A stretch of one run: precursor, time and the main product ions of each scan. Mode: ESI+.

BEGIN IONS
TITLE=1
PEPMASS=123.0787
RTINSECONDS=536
54.0342 4
81.0447 12
82.0525 100
95.0604 5
123.0789 7
END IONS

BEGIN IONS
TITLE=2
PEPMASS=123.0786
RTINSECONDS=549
81.0447 6
82.0525 100
123.0799 6
END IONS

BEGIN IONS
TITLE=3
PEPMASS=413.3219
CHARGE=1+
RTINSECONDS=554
57.9754 1
90.9770 2
116.9455 1
131.8675 2
371.1623 34
372.1650 16
413.3235 100
END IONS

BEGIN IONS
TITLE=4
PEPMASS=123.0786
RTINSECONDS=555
81.0447 4
82.0525 100
123.0788 5
END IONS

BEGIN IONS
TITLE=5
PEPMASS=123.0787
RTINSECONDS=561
81.0447 5
82.0525 100
123.0788 6
END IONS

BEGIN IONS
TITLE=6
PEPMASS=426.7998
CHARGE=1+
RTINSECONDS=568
55.0076 4
68.0045 4
90.9765 100
107.9662 7
385.1778 7
END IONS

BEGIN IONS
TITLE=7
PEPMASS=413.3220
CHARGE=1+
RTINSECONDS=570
90.9764 2
95.8851 2
100.1378 2
107.9664 3
122.9628 2
212.0315 2
242.9299 2
244.0222 2
371.1617 18
372.1653 17
413.3236 100
END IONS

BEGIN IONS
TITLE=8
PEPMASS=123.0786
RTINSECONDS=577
81.0446 5
82.0525 100
123.0788 5
END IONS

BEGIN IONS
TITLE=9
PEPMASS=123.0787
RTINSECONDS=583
81.0447 7
82.0525 100
123.0786 5
END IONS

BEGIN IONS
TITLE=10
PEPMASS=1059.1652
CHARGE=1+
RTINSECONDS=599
80.9825 5
90.9766 83
158.9639 45
168.1966 7
211.0184 7
239.9263 7
298.1292 7
359.0573 25
433.0749 24
467.0985 29
541.1188 100
685.1718 7
855.2048 39
END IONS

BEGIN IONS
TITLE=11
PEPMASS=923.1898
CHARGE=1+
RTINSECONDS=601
137.0008 12
211.0192 15
285.0375 4
309.7196 3
359.0563 26
433.0752 12
465.6887 3
467.1014 41
541.1201 100
615.1439 4
855.1938 5
END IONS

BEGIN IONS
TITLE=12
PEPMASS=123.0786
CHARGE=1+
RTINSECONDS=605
81.0447 8
82.0525 100
95.0603 3
123.0786 6
END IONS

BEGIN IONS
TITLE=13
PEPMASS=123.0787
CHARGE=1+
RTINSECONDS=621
81.0447 5
82.0525 100
123.0798 6
END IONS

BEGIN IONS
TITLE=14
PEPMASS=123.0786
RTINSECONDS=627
81.0447 6
82.0525 100
123.0787 5
END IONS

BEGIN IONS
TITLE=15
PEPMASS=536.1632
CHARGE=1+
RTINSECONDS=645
91.0573 14
149.0447 13
167.0554 38
223.0630 6
239.0952 10
281.0506 12
299.0614 100
344.9750 19
359.0267 6
415.0362 11
END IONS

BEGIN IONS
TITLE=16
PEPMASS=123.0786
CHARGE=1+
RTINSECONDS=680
81.0446 5
82.0525 100
123.0788 5
END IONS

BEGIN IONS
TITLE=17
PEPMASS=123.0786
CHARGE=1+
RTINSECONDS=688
81.0446 5
82.0525 100
123.0786 4
END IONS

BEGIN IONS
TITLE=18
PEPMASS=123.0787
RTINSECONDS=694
81.0447 6
82.0525 100
123.0787 5
END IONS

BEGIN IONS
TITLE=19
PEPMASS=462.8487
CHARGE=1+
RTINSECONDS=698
90.9766 100
122.9246 17
158.9641 65
200.0618 5
END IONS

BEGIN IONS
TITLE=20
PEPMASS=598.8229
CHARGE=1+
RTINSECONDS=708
58.9810 4
90.9767 71
122.9243 21
158.9641 100
189.9552 4
226.9512 68
242.9246 7
336.1041 4
376.4661 5
538.6378 5
585.7819 4
END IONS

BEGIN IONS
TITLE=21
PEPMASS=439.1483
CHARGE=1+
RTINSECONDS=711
65.0582 3
71.9723 4
98.9190 16
143.8880 4
305.7987 4
357.1467 95
371.1620 100
END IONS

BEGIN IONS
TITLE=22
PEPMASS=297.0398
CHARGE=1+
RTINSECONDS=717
113.0708 77
171.0212 56
186.0080 3
187.0161 35
189.0318 29
205.0267 9
212.0475 9
215.0109 100
228.0195 28
228.0421 4
229.0270 4
230.0347 5
233.0215 48
251.0352 3
256.0374 13
274.0245 13
END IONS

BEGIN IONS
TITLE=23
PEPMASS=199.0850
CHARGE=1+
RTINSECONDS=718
74.9375 6
115.9639 100
116.9674 4
117.9594 21
133.9744 26
135.9699 6
156.9905 10
END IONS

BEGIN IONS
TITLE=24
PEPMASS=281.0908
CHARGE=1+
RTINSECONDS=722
84.9595 19
102.9700 3
189.0542 3
199.0385 46
217.0491 100
235.0595 9
240.0649 13
END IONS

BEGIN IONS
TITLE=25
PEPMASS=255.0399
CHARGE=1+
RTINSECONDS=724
113.0709 5
170.0245 100
186.0193 13
188.0351 23
191.0115 4
204.0301 4
211.0512 7
214.0132 30
232.0248 32
255.0410 5
END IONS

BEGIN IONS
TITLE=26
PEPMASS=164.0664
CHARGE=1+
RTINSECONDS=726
82.0137 39
100.0243 100
115.0866 27
118.0348 24
121.9575 6
123.0402 14
123.9547 3
131.0015 7
132.0491 4
141.0507 6
149.0120 11
END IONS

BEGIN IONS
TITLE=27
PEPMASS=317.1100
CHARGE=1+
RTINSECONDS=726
84.9598 10
88.9526 13
201.9885 8
203.0318 41
209.8757 8
211.8713 9
217.0491 17
221.0422 100
224.9012 10
226.9159 15
239.0529 9
239.8853 8
241.8823 8
244.0583 14
252.8734 11
252.8965 14
270.9060 14
294.9088 8
END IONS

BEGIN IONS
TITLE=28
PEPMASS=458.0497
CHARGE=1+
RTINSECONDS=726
62.0858 5
115.0864 28
137.0686 10
199.0386 14
217.0496 68
218.0537 6
247.9036 100
265.9143 75
361.8113 10
361.9845 7
387.3758 8
432.9401 6
END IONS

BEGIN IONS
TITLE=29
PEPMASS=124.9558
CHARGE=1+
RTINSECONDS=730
60.9579 41
72.0091 18
81.0143 100
83.0603 12
84.0442 4
90.0195 76
102.0216 5
END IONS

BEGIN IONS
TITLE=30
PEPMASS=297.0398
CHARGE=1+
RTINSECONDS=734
113.0708 100
170.0246 9
171.0212 38
173.0776 7
187.0164 25
189.0320 19
201.0718 77
214.9740 25
215.0109 69
219.0827 9
224.0878 9
228.0195 62
229.0271 7
230.0346 9
232.9848 17
233.0214 36
256.0371 8
274.0247 28
END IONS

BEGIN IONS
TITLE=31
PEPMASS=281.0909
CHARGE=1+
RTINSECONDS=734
84.9596 16
189.0544 3
199.0387 38
217.0492 100
235.0597 10
240.0651 12
END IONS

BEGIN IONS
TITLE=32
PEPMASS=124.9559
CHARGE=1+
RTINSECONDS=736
60.9579 35
72.0091 11
79.0544 3
81.0142 100
83.0603 27
83.9297 4
84.0445 4
90.0195 86
97.0760 3
99.0249 3
101.0254 3
102.0219 15
107.0858 4
119.9508 3
END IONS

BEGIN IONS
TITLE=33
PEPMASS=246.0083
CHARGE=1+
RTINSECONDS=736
84.9597 6
113.0708 8
116.9518 6
176.9719 16
179.0769 3
180.9548 15
180.9841 7
186.0083 8
194.9825 8
195.0714 12
204.9825 29
205.0559 17
222.0294 3
222.9929 100
223.0665 61
228.2320 7
246.0084 12
END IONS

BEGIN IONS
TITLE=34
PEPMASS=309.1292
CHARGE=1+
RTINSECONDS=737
113.0708 6
115.0867 5
137.0681 6
141.9585 4
202.8952 31
203.8951 6
220.8849 5
220.9058 100
221.9066 29
238.9155 17
239.9184 4
243.9217 14
263.9424 4
309.1309 93
END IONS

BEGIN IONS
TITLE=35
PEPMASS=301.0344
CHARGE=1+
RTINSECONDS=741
113.0708 100
114.0788 28
115.9792 3
170.9849 4
187.0162 11
188.0240 30
190.0036 3
202.0034 5
205.0270 4
207.8750 3
208.0137 7
214.0028 7
225.8853 6
235.8706 10
236.8717 4
253.8808 4
254.8857 3
260.0089 13
END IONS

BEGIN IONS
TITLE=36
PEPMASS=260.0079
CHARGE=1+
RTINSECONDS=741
113.0708 100
114.0788 27
115.9792 5
155.9744 3
173.0008 6
173.0237 6
177.0066 6
188.0241 23
191.0120 7
208.0142 3
225.8855 8
END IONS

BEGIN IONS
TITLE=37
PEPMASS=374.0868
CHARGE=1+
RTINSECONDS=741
113.0708 100
114.0790 28
115.0868 3
115.9788 4
170.9843 5
187.0161 46
188.0241 44
200.0240 5
202.0033 14
205.0268 18
208.0137 5
214.0039 3
220.0127 4
253.8808 15
260.0083 75
276.8958 3
279.8957 9
284.0920 4
END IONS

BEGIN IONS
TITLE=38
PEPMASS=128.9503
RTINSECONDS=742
77.0012 4
84.0150 5
85.0067 100
86.0063 71
88.0757 19
93.0202 4
94.0120 27
95.0116 17
97.0151 10
108.0226 7
111.9683 37
122.0190 8
END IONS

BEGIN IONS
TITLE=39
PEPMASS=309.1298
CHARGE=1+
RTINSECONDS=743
113.0703 3
115.0867 4
192.9109 4
202.8952 31
203.8954 10
220.9057 100
221.9058 29
222.9045 4
225.9113 3
238.9169 18
239.9166 4
243.9223 15
244.9226 4
309.1309 51
END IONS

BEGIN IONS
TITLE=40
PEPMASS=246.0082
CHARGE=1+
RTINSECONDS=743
113.0709 15
116.9519 6
128.9508 16
146.9613 15
176.9716 100
180.9551 34
180.9848 11
186.0085 57
193.0031 22
194.9819 37
195.0718 13
204.0187 33
204.9840 23
205.0559 35
217.9979 11
222.0291 35
222.9931 59
223.0664 90
END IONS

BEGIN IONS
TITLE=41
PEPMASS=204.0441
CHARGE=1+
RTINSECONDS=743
111.9682 4
112.9664 6
113.9636 6
121.9577 64
133.0075 3
139.9681 11
139.9819 4
144.0819 4
145.0073 33
151.0182 8
162.9851 4
163.0178 100
181.0285 44
183.1111 5
186.0344 4
192.1160 28
193.1155 5
204.0454 4
END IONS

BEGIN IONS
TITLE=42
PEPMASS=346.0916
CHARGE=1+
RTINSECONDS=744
113.0708 100
115.0865 3
152.0563 4
170.9851 4
188.0235 21
193.0764 11
202.0033 4
214.0031 16
231.0546 15
232.0137 70
250.0243 5
299.8864 4
END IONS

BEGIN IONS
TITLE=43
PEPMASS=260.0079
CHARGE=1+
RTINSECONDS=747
113.0708 100
114.0789 20
115.9792 4
149.0124 4
155.9742 3
170.9855 3
173.0005 5
173.0233 4
177.0071 8
187.0167 5
188.0239 18
191.0117 4
208.0139 4
225.8857 4
END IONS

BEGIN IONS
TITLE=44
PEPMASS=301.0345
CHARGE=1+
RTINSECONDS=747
113.0708 100
114.0788 29
115.9792 4
170.9848 5
187.0163 19
188.0241 33
190.0030 3
202.0033 9
205.0269 6
208.0139 7
214.0024 4
236.8758 3
253.8811 4
254.8871 4
260.0088 15
END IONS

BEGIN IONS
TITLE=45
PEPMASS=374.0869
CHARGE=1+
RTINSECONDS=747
113.0709 100
114.0787 23
187.0164 65
188.0241 38
202.0029 10
205.0266 17
208.0140 7
214.0037 6
222.0298 8
248.0454 6
253.8799 17
260.0087 56
279.8956 10
284.0920 10
END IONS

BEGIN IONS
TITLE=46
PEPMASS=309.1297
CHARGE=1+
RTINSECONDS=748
66.9162 2
75.9721 3
113.0707 4
115.0868 3
137.0681 4
141.9585 3
202.8953 26
203.8963 5
220.9057 75
221.9055 35
238.9161 19
243.9214 15
309.1307 100
END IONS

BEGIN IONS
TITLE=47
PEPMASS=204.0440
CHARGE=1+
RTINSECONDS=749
111.9683 3
113.9636 3
121.9577 40
133.0079 4
139.9684 6
139.9812 4
145.0074 35
151.0180 9
163.0179 100
181.0285 45
186.0335 4
192.1159 12
204.0446 4
END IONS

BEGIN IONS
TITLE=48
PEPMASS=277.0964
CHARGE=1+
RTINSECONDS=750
115.0868 17
149.0126 4
163.0178 5
175.0662 9
193.0763 100
197.8920 3
201.9228 3
213.9223 46
216.0914 7
219.0918 21
231.0917 3
231.9331 12
235.1685 17
236.9377 11
253.8792 9
END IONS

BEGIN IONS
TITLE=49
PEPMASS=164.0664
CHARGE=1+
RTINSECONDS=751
82.0137 19
100.0242 100
105.0334 6
115.0865 18
118.0348 32
121.9578 7
123.0401 15
123.9548 4
131.0014 3
141.0507 6
149.0121 10
END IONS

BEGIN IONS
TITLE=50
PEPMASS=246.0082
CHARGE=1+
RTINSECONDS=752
113.0706 15
128.9506 19
131.9741 9
146.9613 15
176.9716 100
180.9556 9
186.0084 62
193.0030 35
194.9822 40
195.0718 9
203.9040 14
204.0192 53
204.9826 28
205.0549 13
222.0294 42
222.9931 70
223.0661 46
246.0088 8
END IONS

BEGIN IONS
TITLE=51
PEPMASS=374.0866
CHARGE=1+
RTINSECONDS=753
113.0709 100
114.0789 29
187.0163 90
188.0242 39
190.0037 7
202.0037 15
205.0267 28
208.0140 8
214.0033 9
215.0103 7
222.0292 9
228.0424 7
248.0452 13
253.8800 47
260.0087 71
276.8969 10
279.8957 29
284.0929 17
END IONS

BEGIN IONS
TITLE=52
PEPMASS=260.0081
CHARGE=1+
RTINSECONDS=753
113.0709 100
114.0790 19
115.9795 4
149.0123 6
173.0007 6
173.0233 4
177.0073 4
187.0164 5
188.0242 21
190.0031 3
191.0115 5
202.0035 4
208.0139 4
END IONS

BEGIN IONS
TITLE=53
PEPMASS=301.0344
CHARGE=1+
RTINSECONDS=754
113.0709 100
114.0788 30
170.9852 6
187.0162 26
188.0241 30
197.8913 5
202.0034 8
205.0268 9
208.0137 8
214.0042 5
215.9012 3
220.0139 4
228.0430 3
235.8702 4
236.8766 7
253.8797 6
254.8874 7
260.0087 14
END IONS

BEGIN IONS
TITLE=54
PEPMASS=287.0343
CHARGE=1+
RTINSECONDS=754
204.9823 45
222.9928 100
246.0086 12
END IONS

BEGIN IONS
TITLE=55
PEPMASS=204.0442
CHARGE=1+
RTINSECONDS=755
111.9683 4
113.9638 6
121.9577 33
133.0075 5
139.9680 6
139.9819 6
145.0075 34
151.0181 9
163.0179 100
181.0285 44
186.0335 4
192.1160 5
204.0446 3
END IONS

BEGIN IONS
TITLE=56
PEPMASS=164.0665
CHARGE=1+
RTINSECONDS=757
82.0137 19
100.0242 100
105.0334 5
115.0865 15
118.0348 32
121.9577 8
123.0401 15
123.9548 5
131.0011 3
141.0507 6
149.0119 7
END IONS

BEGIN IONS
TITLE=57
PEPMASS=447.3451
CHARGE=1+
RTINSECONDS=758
113.0710 6
115.0865 4
122.1098 4
149.8607 4
229.0256 4
263.9125 4
289.9284 5
301.7159 4
304.9509 61
306.9292 6
307.8541 4
307.9379 15
315.9445 8
321.9537 100
322.9572 20
347.9685 5
349.9486 9
350.8174 7
END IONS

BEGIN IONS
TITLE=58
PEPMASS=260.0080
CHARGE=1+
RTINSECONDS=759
113.0708 100
114.0788 24
115.9793 4
149.0123 4
170.9850 4
173.0011 5
177.0070 8
187.0165 6
188.0241 20
191.0110 4
202.0034 4
208.0138 6
END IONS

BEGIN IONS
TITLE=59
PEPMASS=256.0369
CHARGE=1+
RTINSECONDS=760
85.0759 5
113.0708 75
171.0213 100
173.0004 4
187.0162 61
189.0318 55
205.0268 16
212.0480 8
215.0110 60
233.0216 32
256.0376 3
END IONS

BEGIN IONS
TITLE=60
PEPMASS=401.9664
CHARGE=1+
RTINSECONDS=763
113.0709 21
171.0213 18
187.0164 15
189.0319 13
205.0270 3
212.0483 4
215.0111 100
233.0218 51
256.0377 9
264.8730 8
282.8833 6
304.9510 5
308.8049 6
336.8024 4
END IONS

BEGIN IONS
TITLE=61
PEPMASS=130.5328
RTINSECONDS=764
77.9985 7
86.0061 3
87.0038 100
96.0090 11
99.0132 3
113.9634 55
END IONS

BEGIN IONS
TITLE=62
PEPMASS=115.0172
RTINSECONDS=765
56.0498 13
58.0654 100
87.0916 61
END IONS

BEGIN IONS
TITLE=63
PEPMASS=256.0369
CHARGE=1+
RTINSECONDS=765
85.0760 4
113.0708 69
171.0214 100
173.0006 4
187.0162 58
189.0318 56
205.0268 13
212.0481 7
215.0110 57
233.0216 27
END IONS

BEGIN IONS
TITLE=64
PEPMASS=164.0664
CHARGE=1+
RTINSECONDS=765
82.0137 20
100.0242 100
105.0334 5
115.0865 14
118.0348 32
121.9578 6
123.0401 15
123.9547 4
131.0014 3
141.0508 5
149.0120 7
END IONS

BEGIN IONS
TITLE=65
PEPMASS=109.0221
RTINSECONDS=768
65.0051 6
86.0062 100
87.0039 57
95.0117 8
END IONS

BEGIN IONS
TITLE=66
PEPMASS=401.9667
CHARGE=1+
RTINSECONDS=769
113.0708 20
171.0215 21
187.0163 16
189.0316 14
205.0270 5
215.0111 100
233.0216 53
256.0373 10
264.8723 9
282.8846 6
304.9516 6
308.8073 4
END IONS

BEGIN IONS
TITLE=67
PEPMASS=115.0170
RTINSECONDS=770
56.0498 15
58.0654 100
71.0291 3
87.0916 66
END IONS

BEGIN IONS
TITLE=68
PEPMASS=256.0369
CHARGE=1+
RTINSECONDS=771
85.0760 5
113.0708 68
171.0214 100
173.0008 4
187.0163 61
189.0319 57
205.0267 13
212.0479 7
215.0110 58
233.0216 28
END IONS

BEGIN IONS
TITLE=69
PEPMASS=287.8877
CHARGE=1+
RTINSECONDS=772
113.0707 3
204.9823 41
205.9850 5
222.9929 100
223.9200 4
223.9949 11
246.0085 10
END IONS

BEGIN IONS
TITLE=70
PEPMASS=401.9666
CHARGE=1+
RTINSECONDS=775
113.0709 17
171.0213 22
187.0165 15
189.0320 15
205.0267 4
212.0473 3
215.0110 100
233.0217 49
256.0376 10
264.8724 7
282.8841 6
304.9518 4
308.8073 3
336.8013 4
END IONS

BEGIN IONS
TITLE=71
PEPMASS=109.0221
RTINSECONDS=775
86.0063 93
87.0040 100
95.0116 8
96.0091 11
98.9353 5
END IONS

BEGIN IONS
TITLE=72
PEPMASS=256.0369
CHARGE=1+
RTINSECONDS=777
85.0759 4
113.0708 77
171.0213 100
173.0010 4
187.0163 63
189.0319 61
205.0268 16
212.0481 6
215.0110 57
233.0215 32
256.0378 3
END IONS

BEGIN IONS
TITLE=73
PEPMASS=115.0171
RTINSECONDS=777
56.0498 14
58.0654 100
87.0916 66
END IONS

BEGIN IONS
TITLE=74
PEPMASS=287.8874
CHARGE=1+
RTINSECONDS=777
204.9823 42
205.9844 4
222.8979 3
222.9930 100
223.9954 11
246.0088 8
END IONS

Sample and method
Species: Varecia variegata
MS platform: Q Exactive
Material: feces
Extract: 50% methanol
Method: LC-MS/MS, Q Exactive, DDA
Data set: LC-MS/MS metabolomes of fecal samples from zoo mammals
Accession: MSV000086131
